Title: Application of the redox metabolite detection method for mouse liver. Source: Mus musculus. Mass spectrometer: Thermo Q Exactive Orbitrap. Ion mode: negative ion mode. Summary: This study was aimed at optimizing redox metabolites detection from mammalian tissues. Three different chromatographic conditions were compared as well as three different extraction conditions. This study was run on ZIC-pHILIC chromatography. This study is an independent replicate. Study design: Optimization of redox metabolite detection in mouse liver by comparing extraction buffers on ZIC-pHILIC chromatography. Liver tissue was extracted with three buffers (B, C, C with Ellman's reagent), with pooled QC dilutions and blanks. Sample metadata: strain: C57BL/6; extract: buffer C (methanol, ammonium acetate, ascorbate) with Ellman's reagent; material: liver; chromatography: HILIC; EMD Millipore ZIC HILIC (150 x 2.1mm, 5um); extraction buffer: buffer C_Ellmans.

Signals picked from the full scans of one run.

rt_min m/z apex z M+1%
10.15 393.049 7.5e4 - -
10.15 276.987 6.4e4 - -
10.15 416.948 5.2e4 - -
10.17 375.038 3.2e5 - -
10.17 85.030 2.7e5 - -
10.17 259.984 1.9e5 - -
10.17 351.057 1.4e5 - -
10.17 487.101 1.2e5 1 20
10.17 164.057 1.1e5 - -
10.17 183.968 8.4e4 - -
10.17 350.976 7.9e4 - -
10.17 229.987 7.8e4 - -
10.17 286.060 7.4e4 - -
10.17 366.988 5.5e4 - -
10.17 251.017 4.3e4 - -
10.17 185.057 3.6e4 - -
10.17 361.018 3.3e4 - -
10.17 94.993 3.3e4 - -
10.17 221.182 3.0e4 - -
10.17 166.044 3.0e4 - -
10.17 159.030 2.9e4 - -
10.17 208.046 2.5e4 - -
10.17 321.001 2.5e4 - -
10.17 159.066 2.4e4 - -
10.17 340.125 2.4e4 - -
10.19 425.003 2.5e4 - -
10.21 423.040 9.6e4 1 22
10.21 343.029 9.5e4 - -
10.21 294.994 7.6e4 - -
10.21 281.028 7.3e4 - -
10.21 130.999 7.2e4 - -
10.21 390.982 6.2e4 - -
10.21 441.050 5.0e4 - -
10.21 304.989 4.3e4 - -
10.21 246.977 4.1e4 - -
10.21 402.061 4.0e4 - -
10.21 384.051 3.5e4 - -
10.21 388.972 3.2e4 - -
10.21 358.994 2.8e4 - -
10.21 201.113 2.5e4 - -
10.21 168.991 2.5e4 - -
10.21 533.136 2.4e4 - -
10.21 258.038 2.4e4 - -
10.23 361.039 4.7e4 - -
10.24 152.981 3.0e5 - -
10.24 359.043 1.4e5 - -
10.24 527.044 6.7e4 - -
10.24 229.986 5.9e4 - -
10.24 349.043 3.5e4 - -
10.24 299.038 2.7e4 - -
10.28 405.029 1.3e5 1 15
10.28 197.977 4.3e4 - -
10.28 328.951 2.9e4 - -
10.28 199.134 2.7e4 - -
10.30 541.023 2.8e4 - -
10.32 124.007 3.5e5 - -
10.32 375.038 3.0e5 1 16
10.32 138.986 2.9e5 - -
10.32 359.043 2.5e5 1 11
10.32 260.993 2.2e5 - -
10.32 276.987 1.7e5 - -
10.32 163.025 1.7e5 - -
10.32 229.987 1.6e5 - -
10.32 362.994 1.5e5 1 8
10.32 792.940 1.4e5 - -
10.32 321.985 1.4e5 - -
10.32 350.976 1.3e5 - -
10.32 374.042 1.2e5 - -
10.32 416.947 1.2e5 1 22
10.32 175.017 1.1e5 - -
10.32 207.015 1.1e5 - -
10.32 304.061 9.6e4 - -
10.32 275.013 9.3e4 1 24
10.32 192.973 9.3e4 - -
10.32 278.999 7.2e4 - -
10.32 286.060 6.6e4 - -
10.32 252.994 6.5e4 - -
10.32 504.059 6.4e4 - -
10.32 277.996 6.2e4 - -
10.32 358.047 6.2e4 - -
10.32 373.039 6.0e4 - -
10.32 586.993 6.0e4 1 14
10.32 398.956 5.5e4 - -
10.32 137.967 4.9e4 - -
10.32 539.024 4.3e4 - -
10.32 235.121 4.2e4 - -
10.32 303.974 3.8e4 - -
10.32 261.980 3.8e4 - -
10.32 122.033 3.8e4 - -
10.32 273.976 3.8e4 - -
10.32 352.060 3.6e4 - -
10.32 531.943 3.0e4 - -
10.32 154.985 2.9e4 - -
10.32 592.980 2.8e4 - -
10.32 336.094 2.8e4 - -
10.32 164.981 2.7e4 - -
10.32 262.988 2.5e4 - -
10.32 381.543 2.4e4 - -
10.35 76.970 2.4e5 - -
10.35 318.966 3.2e4 - -
